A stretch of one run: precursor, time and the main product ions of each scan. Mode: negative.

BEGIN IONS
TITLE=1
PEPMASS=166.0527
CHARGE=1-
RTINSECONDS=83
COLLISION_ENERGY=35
166.0528 999
79.9557 363
80.9635 30
END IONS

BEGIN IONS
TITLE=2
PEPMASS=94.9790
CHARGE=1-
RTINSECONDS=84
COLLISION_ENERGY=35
76.9685 999
94.9790 806
END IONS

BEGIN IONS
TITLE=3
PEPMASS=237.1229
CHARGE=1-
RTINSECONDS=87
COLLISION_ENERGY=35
237.1235 999
193.1332 121
126.0907 18
166.0521 18
77.0413 16
END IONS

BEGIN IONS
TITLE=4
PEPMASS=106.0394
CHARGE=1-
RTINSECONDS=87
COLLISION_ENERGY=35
106.0394 999
65.0130 125
64.0177 79
END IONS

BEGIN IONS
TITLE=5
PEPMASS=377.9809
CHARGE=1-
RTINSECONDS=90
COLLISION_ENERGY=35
166.0528 999
79.9559 54
182.8552 40
155.0525 38
END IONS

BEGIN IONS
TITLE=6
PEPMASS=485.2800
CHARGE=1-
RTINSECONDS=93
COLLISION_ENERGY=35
485.2802 999
53.9213 49
53.9185 10
469.2461 8
END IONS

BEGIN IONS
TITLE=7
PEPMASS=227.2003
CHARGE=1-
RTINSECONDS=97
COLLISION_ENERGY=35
227.2004 999
END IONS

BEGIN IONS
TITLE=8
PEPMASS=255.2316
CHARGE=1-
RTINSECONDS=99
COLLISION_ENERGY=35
255.2318 999
70.9551 5
END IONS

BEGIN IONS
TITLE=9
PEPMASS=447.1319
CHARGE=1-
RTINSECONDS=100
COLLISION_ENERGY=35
447.1321 999
78.9575 40
148.9996 33
417.1216 14
179.0095 7
225.0065 6
445.3933 6
END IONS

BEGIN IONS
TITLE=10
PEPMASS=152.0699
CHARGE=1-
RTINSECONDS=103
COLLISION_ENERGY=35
119.8981 999
106.0648 750
50.9255 561
END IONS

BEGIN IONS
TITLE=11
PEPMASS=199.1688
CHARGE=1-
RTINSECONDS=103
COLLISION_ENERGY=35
119.0486 999
199.1687 972
128.9953 51
79.9558 49
125.8793 17
155.1062 17
80.1141 13
END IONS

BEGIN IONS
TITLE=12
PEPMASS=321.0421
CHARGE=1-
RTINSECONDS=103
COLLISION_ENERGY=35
242.0890 999
121.0280 531
79.9557 404
122.0316 342
120.0519 223
119.0489 167
80.9634 158
135.0430 93
136.0466 87
268.9601 82
203.8410 63
END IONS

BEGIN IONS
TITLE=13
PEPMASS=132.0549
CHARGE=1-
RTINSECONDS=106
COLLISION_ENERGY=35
115.9190 999
65.0127 64
91.1868 62
129.5334 44
66.7313 43
78.9506 42
END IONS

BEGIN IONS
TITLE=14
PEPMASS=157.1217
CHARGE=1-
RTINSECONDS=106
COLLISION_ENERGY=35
157.1218 999
113.0592 14
130.0401 10
77.9649 8
134.9718 7
120.9111 7
64.0810 6
END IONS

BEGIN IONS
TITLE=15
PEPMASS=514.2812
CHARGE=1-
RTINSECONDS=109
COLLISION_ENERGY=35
514.2817 999
57.1438 49
57.1406 11
END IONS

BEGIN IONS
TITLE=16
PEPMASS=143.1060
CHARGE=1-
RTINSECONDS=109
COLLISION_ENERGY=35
143.1061 999
99.0436 16
126.8900 8
101.9956 8
END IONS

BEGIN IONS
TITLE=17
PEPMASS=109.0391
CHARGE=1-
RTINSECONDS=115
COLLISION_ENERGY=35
91.1853 999
102.4940 472
86.3351 443
83.4623 406
63.1490 381
76.9016 375
END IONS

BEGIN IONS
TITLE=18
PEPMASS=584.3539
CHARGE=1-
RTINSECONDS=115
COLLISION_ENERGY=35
283.2629 999
152.9942 672
78.9575 349
124.9993 246
180.0177 98
437.2657 61
111.9551 60
96.9680 57
179.0098 45
492.3063 43
163.0147 42
463.2806 35
110.9838 32
136.9994 32
447.2854 25
238.0841 22
171.0049 22
151.0153 21
122.9839 19
167.0097 19
391.2592 17
212.0079 13
60.9916 12
END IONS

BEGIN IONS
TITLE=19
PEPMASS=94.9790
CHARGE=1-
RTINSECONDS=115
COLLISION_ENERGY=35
76.9685 999
94.9790 747
END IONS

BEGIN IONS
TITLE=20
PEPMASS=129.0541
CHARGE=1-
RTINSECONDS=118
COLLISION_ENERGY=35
129.0540 999
58.9923 232
68.9941 155
101.0598 103
85.0281 85
118.0677 51
END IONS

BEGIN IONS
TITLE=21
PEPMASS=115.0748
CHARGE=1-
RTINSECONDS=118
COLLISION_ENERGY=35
115.0748 999
71.0486 14
51.9513 10
END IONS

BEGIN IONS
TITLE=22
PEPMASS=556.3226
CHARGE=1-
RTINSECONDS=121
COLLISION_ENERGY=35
255.2319 999
152.9941 644
78.9575 340
124.9993 237
180.0178 99
409.2354 73
111.9551 67
96.9680 65
163.0151 56
464.2772 51
435.2510 49
179.0105 46
419.2548 27
110.9833 26
136.9989 23
151.0145 22
171.0045 21
238.0844 19
167.0104 18
60.9916 15
122.9839 14
195.0051 11
END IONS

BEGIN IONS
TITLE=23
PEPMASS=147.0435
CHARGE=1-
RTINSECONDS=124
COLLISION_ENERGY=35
61.9868 999
85.0277 277
90.9253 243
87.0885 237
END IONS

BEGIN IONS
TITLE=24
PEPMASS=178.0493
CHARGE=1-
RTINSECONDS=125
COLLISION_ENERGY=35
79.9556 999
87.0074 981
87.0979 831
58.9164 799
88.0095 716
125.8667 624
END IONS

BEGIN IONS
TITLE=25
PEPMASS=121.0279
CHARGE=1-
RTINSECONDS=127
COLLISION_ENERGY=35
121.0280 999
93.0330 58
108.0202 33
79.9555 19
80.0251 12
END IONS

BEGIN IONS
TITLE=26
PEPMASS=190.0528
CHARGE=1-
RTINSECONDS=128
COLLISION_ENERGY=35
148.0420 999
142.0491 839
190.0520 390
84.0441 237
83.9607 229
98.0598 181
146.0596 115
112.0387 115
144.0444 113
86.0510 86
END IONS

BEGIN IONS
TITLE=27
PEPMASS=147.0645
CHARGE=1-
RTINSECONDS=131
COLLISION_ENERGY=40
147.0650 999
61.9868 864
85.0278 616
87.0073 429
123.9208 296
97.0629 285
119.9753 236
END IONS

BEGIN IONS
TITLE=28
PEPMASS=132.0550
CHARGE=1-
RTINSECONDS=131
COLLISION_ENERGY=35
115.9191 999
72.9916 74
106.0394 73
65.0128 53
115.8882 43
END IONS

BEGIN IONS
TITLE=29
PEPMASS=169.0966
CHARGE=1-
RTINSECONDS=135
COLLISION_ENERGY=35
169.0968 999
71.0123 50
140.0699 36
125.0957 34
68.0126 20
122.0075 16
64.8927 16
65.0548 15
END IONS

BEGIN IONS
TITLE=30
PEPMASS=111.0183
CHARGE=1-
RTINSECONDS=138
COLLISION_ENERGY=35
111.0182 999
67.0173 823
64.9549 218
END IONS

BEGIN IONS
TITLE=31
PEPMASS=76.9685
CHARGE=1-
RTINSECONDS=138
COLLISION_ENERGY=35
76.9684 999
59.9658 6
END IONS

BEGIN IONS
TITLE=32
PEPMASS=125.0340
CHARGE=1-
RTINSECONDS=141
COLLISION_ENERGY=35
125.0341 999
81.0330 194
97.0274 116
60.9221 83
END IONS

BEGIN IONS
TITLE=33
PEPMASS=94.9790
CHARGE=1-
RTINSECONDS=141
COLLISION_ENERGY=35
76.9685 999
94.9790 797
END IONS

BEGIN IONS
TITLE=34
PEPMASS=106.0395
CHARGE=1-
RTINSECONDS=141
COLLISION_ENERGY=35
106.0394 999
65.0130 125
64.0178 95
78.9841 43
63.9610 35
END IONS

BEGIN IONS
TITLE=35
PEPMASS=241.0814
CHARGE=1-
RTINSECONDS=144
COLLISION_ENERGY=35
197.1528 999
129.9287 807
54.1587 780
80.2183 712
77.6787 700
111.5853 688
53.5335 620
END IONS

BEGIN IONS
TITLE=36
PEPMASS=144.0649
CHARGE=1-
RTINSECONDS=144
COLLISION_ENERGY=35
85.3474 999
73.8245 974
95.8342 956
69.4948 938
END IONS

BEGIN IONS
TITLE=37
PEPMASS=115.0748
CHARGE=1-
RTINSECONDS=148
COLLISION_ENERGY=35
115.0748 999
71.0486 225
71.0123 155
97.0277 57
87.0546 48
END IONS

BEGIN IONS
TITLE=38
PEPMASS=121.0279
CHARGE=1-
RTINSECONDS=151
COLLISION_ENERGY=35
121.0279 999
79.9557 204
93.0329 144
94.9914 48
86.0828 33
END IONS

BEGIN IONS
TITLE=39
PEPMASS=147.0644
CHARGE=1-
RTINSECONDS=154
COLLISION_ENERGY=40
147.0648 999
61.9869 843
END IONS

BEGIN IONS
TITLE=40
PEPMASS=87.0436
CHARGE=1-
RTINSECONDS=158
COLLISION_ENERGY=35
87.0435 999
76.2911 36
66.7981 34
71.6336 32
60.4036 32
END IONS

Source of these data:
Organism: Mus musculus
Mass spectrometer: Thermo Q Exactive Orbitrap
Preparation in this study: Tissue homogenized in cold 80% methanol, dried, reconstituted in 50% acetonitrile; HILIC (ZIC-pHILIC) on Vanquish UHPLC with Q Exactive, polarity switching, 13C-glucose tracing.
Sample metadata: material: placenta; genotype: wild type; method: HILIC, polarity switching, 13C-glucose tracing; chromatography: HILIC; SeQuant ZIC-HILIC (150 x 2.1mm,5um)
Dataset: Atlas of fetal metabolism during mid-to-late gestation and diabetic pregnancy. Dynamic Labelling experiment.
